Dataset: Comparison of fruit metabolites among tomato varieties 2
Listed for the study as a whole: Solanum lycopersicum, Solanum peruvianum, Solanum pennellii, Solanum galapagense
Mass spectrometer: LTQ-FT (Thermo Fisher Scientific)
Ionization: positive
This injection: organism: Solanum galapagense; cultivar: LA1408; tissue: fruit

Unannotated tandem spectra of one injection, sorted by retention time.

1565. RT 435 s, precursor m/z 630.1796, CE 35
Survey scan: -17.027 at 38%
614.287 (100), 613.009 (82), 612.255 (57), 618.241 (46), 307.720 (38), 468.107 (26), 541.177 (26), 515.325 (23), 482.425 (21), 615.359 (18), 323.110 (15), 585.747 (15), 411.753 (15), 486.111 (13)

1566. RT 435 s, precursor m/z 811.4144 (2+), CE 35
736.773 (100), 680.259 (50), 737.473 (38), 788.513 (30), 1165.571 (20), 680.977 (16), 666.270 (15), 722.925 (13), 1222.565 (10), 1164.454 (10), 794.092 (9), 1166.578 (8), 793.390 (7), 728.106 (7)

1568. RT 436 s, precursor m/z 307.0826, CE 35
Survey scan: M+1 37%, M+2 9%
130.127 (100), 269.742 (42), 289.069 (12), 299.180 (4), 162.075 (3)

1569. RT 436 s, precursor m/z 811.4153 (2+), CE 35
736.998 (100), 680.533 (44), 788.500 (24), 1165.524 (17), 679.821 (14), 736.351 (13), 666.208 (11), 722.816 (11), 793.608 (9), 1222.555 (8), 1164.592 (7), 1066.429 (7), 728.090 (7), 1166.494 (6)

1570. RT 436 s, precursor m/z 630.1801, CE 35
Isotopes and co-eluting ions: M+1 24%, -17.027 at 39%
307.939 (100), 586.294 (57), 615.233 (40), 613.604 (39), 614.246 (36), 583.857 (35), 407.211 (32), 468.269 (28), 566.003 (27), 611.703 (27), 376.198 (26), 360.287 (24), 245.225 (24), 608.429 (21)

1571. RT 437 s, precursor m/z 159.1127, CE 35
141.131 (100), 131.140 (16), 103.099 (11), 117.085 (10), 127.111 (7), 141.989 (7), 102.142 (7), 118.100 (6), 143.137 (5), 115.132 (4), 149.827 (4)

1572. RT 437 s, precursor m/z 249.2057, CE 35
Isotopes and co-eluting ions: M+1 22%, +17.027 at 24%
172.997 (100), 114.986 (33), 231.141 (14), 117.004 (12), 175.037 (9), 101.046 (5)

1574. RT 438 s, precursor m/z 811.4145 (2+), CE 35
736.741 (100), 680.258 (42), 737.449 (31), 788.532 (27), 1165.532 (16), 666.479 (15), 681.115 (14), 722.895 (12), 1164.471 (9), 1222.462 (8), 793.974 (7), 1166.516 (6), 1066.400 (6), 793.288 (5)

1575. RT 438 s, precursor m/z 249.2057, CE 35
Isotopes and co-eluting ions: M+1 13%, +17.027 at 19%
173.127 (100), 115.096 (30), 117.139 (12), 230.945 (7), 175.087 (7)

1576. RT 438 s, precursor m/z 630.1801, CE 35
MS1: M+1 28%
613.436 (100), 538.218 (80), 361.810 (26), 621.463 (26), 576.294 (18), 481.543 (17), 584.031 (17), 375.106 (16), 495.896 (15), 450.103 (13), 439.135 (12), 614.415 (10), 436.997 (10), 612.073 (9)

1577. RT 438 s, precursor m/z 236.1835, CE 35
86.073 (100), 87.087 (56), 176.006 (13), 189.996 (11), 217.986 (7), 166.166 (7)

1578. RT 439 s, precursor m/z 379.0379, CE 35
310.921 (100), 309.929 (30)

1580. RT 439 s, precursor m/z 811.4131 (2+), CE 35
736.800 (100), 680.576 (40), 737.633 (21), 679.971 (19), 1165.515 (16), 722.957 (16), 788.374 (16), 666.603 (11), 793.826 (11), 1164.495 (8), 1066.519 (8), 1222.573 (7), 665.998 (7), 789.083 (7)

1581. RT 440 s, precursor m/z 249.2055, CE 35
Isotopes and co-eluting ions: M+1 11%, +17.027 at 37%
173.094 (100), 115.069 (31), 117.139 (14), 231.010 (11), 175.081 (10), 203.152 (3), 188.981 (3)

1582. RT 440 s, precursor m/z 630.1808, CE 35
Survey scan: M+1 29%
565.792 (100), 458.881 (89), 584.220 (84), 307.322 (81), 468.198 (76), 375.302 (72), 566.747 (60), 611.674 (55), 603.017 (50), 395.685 (46), 580.424 (40), 557.089 (36), 258.248 (25), 454.177 (25)

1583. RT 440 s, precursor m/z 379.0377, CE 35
310.972 (100), 309.992 (30)

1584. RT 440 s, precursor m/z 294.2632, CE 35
249.173 (100), 177.086 (10), 280.224 (9), 276.090 (8), 276.941 (3)

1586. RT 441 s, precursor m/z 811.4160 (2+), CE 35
736.815 (100), 680.511 (52), 737.628 (25), 788.491 (21), 1165.587 (15), 679.910 (15), 666.771 (13), 1164.727 (12), 723.101 (11), 793.770 (10), 1066.533 (8), 1222.550 (7), 1166.599 (5), 665.898 (5)

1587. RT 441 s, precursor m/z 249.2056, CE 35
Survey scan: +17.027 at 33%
173.122 (100), 114.953 (32), 117.110 (14), 231.053 (8), 175.144 (7), 101.048 (6)

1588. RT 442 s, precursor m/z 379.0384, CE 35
310.986 (100), 309.979 (31)

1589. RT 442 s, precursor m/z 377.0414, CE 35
308.979 (100), 308.090 (40)

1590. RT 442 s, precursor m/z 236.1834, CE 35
86.079 (100), 87.078 (62), 166.179 (9), 176.046 (6), 190.125 (5)

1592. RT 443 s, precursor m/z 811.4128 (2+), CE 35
736.731 (100), 680.216 (52), 737.466 (29), 788.447 (26), 1165.489 (18), 722.758 (15), 680.975 (12), 1164.476 (11), 666.185 (11), 1222.583 (9), 793.254 (8), 1066.510 (8), 793.991 (6), 1065.511 (6)

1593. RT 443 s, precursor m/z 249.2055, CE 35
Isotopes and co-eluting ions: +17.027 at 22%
173.017 (100), 115.008 (32), 117.098 (14), 231.136 (8), 175.033 (7), 101.079 (7)

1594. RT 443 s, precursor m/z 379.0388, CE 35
310.957 (100), 310.006 (30)

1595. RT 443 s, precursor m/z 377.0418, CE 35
308.987 (100), 307.986 (29)

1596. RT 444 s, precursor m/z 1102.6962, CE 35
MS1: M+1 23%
666.312 (100), 665.240 (88), 1084.540 (49), 1044.483 (31), 648.255 (26), 647.258 (25), 486.356 (24), 485.361 (19), 608.376 (17), 971.295 (14), 607.220 (11), 487.173 (9), 339.184 (9), 989.479 (8)

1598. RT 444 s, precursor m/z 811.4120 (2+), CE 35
737.067 (100), 680.390 (53), 736.445 (19), 1165.528 (19), 788.282 (14), 666.248 (12), 722.882 (11), 789.017 (9), 793.826 (8), 1066.447 (8), 1164.445 (8), 1222.509 (8), 728.142 (6), 737.934 (6)

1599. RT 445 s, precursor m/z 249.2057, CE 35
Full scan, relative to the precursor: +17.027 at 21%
173.020 (100), 115.101 (33), 231.025 (11), 175.031 (8), 101.134 (6)

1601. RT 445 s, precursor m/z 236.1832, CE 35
86.088 (100), 87.122 (60), 166.162 (7)

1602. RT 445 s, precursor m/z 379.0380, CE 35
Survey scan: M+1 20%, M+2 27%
310.974 (100), 310.006 (31)

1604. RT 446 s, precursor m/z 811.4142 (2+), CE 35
736.764 (100), 680.284 (52), 737.546 (31), 788.501 (23), 1165.489 (18), 666.230 (11), 722.850 (11), 681.035 (11), 793.673 (10), 1066.474 (8), 1166.487 (7), 1164.509 (7), 1222.513 (7), 728.165 (6)

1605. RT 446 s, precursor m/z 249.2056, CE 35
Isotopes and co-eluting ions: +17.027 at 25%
172.974 (100), 115.085 (31), 117.039 (13), 231.069 (8), 175.004 (7), 101.089 (6)

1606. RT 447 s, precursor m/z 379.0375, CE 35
311.025 (100), 309.959 (30)

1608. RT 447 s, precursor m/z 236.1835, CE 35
86.087 (100), 87.087 (59), 166.168 (7)

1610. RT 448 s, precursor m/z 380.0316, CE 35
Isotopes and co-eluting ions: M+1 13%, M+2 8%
311.960 (100)

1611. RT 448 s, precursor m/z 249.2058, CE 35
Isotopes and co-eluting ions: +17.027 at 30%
173.021 (100), 117.104 (12), 231.160 (7), 175.191 (7), 101.076 (7)

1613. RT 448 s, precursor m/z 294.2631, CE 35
249.086 (100), 198.158 (6)

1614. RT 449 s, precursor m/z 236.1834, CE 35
86.087 (100), 87.087 (54), 166.171 (7)

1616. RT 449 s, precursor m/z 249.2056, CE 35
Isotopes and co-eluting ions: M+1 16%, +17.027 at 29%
173.038 (100), 114.967 (35), 117.126 (12), 175.055 (8), 230.946 (7), 101.077 (6)

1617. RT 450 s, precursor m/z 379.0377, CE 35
310.937 (100), 309.906 (31)

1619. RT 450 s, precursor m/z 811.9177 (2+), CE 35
737.438 (100), 680.736 (39), 736.662 (31), 788.964 (27), 723.510 (14), 1166.510 (14), 680.035 (11), 666.648 (11), 1165.549 (10), 794.479 (10), 681.513 (8), 1223.539 (7), 1222.501 (6), 1164.525 (6)

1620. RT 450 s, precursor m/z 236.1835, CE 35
86.089 (100), 87.098 (53), 166.112 (7)

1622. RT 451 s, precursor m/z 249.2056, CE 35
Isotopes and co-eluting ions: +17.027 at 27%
173.056 (100), 117.129 (12), 231.118 (9), 175.026 (8), 101.042 (5)

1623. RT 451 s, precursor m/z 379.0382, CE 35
310.953 (100), 309.975 (30)

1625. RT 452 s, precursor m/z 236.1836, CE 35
86.075 (100), 87.097 (59), 166.164 (8)

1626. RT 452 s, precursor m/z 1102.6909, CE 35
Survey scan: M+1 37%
666.222 (100), 665.213 (68), 1084.609 (50), 1044.362 (29), 648.366 (24), 486.305 (19), 647.324 (19), 892.223 (14), 485.287 (14), 893.271 (11), 989.601 (10), 339.149 (8), 487.267 (7), 607.292 (7)

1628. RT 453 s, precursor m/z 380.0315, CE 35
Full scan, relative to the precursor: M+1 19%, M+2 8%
311.910 (100)

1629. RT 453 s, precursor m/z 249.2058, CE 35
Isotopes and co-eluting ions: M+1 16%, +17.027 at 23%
173.032 (100), 115.077 (35), 117.132 (12), 231.031 (8), 101.081 (7), 175.046 (7)

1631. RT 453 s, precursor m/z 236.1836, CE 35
86.104 (100), 166.129 (8)

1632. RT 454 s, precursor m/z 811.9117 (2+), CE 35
737.443 (100), 680.993 (44), 736.667 (27), 788.990 (26), 680.145 (21), 1166.532 (16), 1165.511 (13), 666.986 (12), 794.192 (12), 723.360 (9), 666.206 (8), 802.600 (5), 1223.587 (5), 1164.380 (5)

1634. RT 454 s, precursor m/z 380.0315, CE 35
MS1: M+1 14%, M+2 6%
311.966 (100)

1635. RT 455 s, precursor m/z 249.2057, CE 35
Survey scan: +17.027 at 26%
173.042 (100), 115.049 (32), 117.099 (14), 231.009 (8), 175.038 (7), 101.107 (6)

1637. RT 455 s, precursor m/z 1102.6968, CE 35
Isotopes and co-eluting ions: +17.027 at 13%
666.370 (100), 665.313 (68), 1084.548 (51), 648.325 (38), 1044.496 (23), 486.275 (21), 647.330 (21), 485.242 (16), 971.589 (13), 339.211 (10), 892.422 (9), 607.345 (7), 989.613 (7), 608.408 (6)

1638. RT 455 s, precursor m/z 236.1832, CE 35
86.099 (100), 166.180 (8)

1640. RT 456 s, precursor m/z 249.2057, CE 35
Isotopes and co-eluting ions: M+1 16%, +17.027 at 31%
173.101 (100), 115.011 (28), 117.088 (13), 175.059 (7), 231.071 (7), 101.077 (5)

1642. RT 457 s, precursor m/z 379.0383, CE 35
310.947 (100), 309.923 (30)

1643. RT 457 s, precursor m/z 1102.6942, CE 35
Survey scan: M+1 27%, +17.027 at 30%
666.278 (100), 665.230 (55), 1084.699 (33), 648.358 (26), 486.301 (18), 485.366 (18), 647.229 (14), 1044.550 (11), 971.526 (10), 893.337 (9), 892.372 (9), 487.352 (7), 608.240 (6), 607.297 (5)

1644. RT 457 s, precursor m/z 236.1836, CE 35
166.173 (100), 180.181 (23), 207.943 (16), 218.105 (15), 151.163 (10), 179.038 (10), 190.124 (8), 219.238 (6), 195.021 (6), 227.056 (5), 148.109 (5), 109.105 (4), 172.183 (4), 109.898 (3)

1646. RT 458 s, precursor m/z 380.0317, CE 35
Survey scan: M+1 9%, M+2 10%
311.909 (100)

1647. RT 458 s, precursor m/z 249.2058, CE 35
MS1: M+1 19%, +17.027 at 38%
173.078 (100), 115.096 (30), 117.078 (11), 231.132 (9), 175.056 (8)

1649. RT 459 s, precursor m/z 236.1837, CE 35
166.195 (100), 208.212 (15), 218.137 (11), 190.001 (11), 176.022 (9), 180.204 (8), 221.160 (5), 179.148 (4), 226.927 (3)

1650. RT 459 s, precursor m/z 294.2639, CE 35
249.061 (100)

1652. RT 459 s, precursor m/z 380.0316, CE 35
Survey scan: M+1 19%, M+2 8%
311.980 (100)

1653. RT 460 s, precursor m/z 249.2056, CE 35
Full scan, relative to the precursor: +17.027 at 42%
173.105 (100), 115.039 (34), 117.064 (11), 175.082 (9), 230.982 (7), 101.097 (5)

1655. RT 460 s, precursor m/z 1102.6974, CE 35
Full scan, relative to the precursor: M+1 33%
666.380 (100), 665.277 (66), 1084.615 (39), 648.244 (38), 1044.268 (27), 486.286 (17), 892.596 (13), 647.254 (12), 608.222 (12), 971.500 (12), 485.338 (11), 607.289 (11), 487.291 (9), 339.318 (7)

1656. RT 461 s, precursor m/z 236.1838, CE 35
86.111 (100), 166.135 (7)

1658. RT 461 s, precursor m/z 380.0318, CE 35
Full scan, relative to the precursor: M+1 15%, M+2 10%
311.933 (100)

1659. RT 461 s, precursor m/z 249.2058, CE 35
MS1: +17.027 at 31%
173.015 (100), 115.008 (38), 116.990 (11), 175.077 (9), 231.110 (7), 101.138 (6)

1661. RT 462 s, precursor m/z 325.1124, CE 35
268.147 (100), 269.165 (40), 288.820 (22), 271.147 (6), 163.064 (3), 212.207 (3)

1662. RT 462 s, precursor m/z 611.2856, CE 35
450.183 (100), 399.212 (95), 398.267 (74), 449.229 (68), 579.321 (47), 397.266 (36), 448.266 (30), 438.166 (18), 195.169 (15), 367.228 (12), 366.215 (11), 437.161 (11), 196.042 (11), 370.298 (9)

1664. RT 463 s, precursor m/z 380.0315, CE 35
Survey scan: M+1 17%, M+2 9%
311.881 (100)

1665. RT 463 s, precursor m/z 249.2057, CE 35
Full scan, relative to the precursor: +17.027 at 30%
173.126 (100), 115.064 (28), 117.159 (15), 230.998 (9), 101.030 (7), 175.142 (6)

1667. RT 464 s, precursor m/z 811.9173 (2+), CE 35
737.528 (100), 736.789 (49), 680.929 (47), 680.175 (26), 788.818 (21), 1166.487 (17), 794.171 (16), 723.531 (15), 1165.506 (14), 666.985 (14), 1223.609 (7), 1164.561 (7), 802.680 (7), 666.134 (7)

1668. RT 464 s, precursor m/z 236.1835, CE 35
166.086 (100), 151.089 (14), 180.182 (14), 176.144 (12), 208.167 (11), 217.989 (11), 190.089 (8), 178.138 (7), 147.070 (4), 179.056 (3)

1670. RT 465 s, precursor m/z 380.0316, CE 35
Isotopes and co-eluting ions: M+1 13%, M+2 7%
311.944 (100)

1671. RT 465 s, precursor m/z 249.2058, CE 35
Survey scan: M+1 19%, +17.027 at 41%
173.017 (100), 115.026 (34), 117.157 (14), 231.165 (9), 175.042 (7), 100.982 (6)

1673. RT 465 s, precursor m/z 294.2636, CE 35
249.126 (100)

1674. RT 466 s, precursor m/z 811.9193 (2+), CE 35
737.529 (100), 736.880 (67), 680.957 (62), 788.987 (28), 680.163 (27), 1166.468 (18), 723.512 (18), 1165.546 (17), 794.139 (16), 666.936 (13), 666.093 (8), 1223.643 (7), 1066.510 (7), 1164.443 (6)

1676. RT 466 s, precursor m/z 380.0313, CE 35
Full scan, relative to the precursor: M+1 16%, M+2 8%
311.927 (100)

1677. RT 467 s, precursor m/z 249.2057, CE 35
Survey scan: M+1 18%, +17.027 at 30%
172.993 (100), 115.126 (32), 117.128 (13), 101.010 (8), 175.000 (8), 231.051 (8)

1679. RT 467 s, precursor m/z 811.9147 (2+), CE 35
737.309 (100), 680.655 (60), 736.669 (46), 789.067 (28), 737.971 (27), 1166.440 (17), 681.440 (16), 666.797 (13), 723.412 (11), 1165.450 (11), 679.840 (11), 1164.471 (8), 728.588 (8), 794.475 (7)

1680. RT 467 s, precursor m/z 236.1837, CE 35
86.074 (100), 87.071 (55), 166.144 (7)

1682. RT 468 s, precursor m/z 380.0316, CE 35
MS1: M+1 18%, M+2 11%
311.937 (100)

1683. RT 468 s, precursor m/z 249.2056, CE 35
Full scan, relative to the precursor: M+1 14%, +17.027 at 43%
173.003 (100), 115.012 (34), 117.090 (14), 175.047 (7), 231.020 (6)

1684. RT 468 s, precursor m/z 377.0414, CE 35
309.000 (100), 307.999 (31)

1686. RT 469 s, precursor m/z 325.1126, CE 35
268.191 (100), 269.238 (30), 288.813 (17), 271.145 (5), 212.142 (4)

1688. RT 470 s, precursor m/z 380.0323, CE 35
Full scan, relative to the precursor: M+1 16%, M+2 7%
311.895 (100)

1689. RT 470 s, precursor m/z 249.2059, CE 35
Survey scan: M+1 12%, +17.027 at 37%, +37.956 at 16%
173.004 (100), 115.024 (36), 117.128 (16), 174.984 (9), 101.093 (7), 231.072 (6)

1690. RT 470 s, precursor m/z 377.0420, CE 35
309.044 (100), 308.056 (34)

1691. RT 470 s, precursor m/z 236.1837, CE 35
166.179 (100), 218.102 (18), 208.115 (18), 180.181 (11), 190.041 (10), 191.062 (8), 219.278 (4), 109.140 (4), 110.078 (4), 194.127 (3)
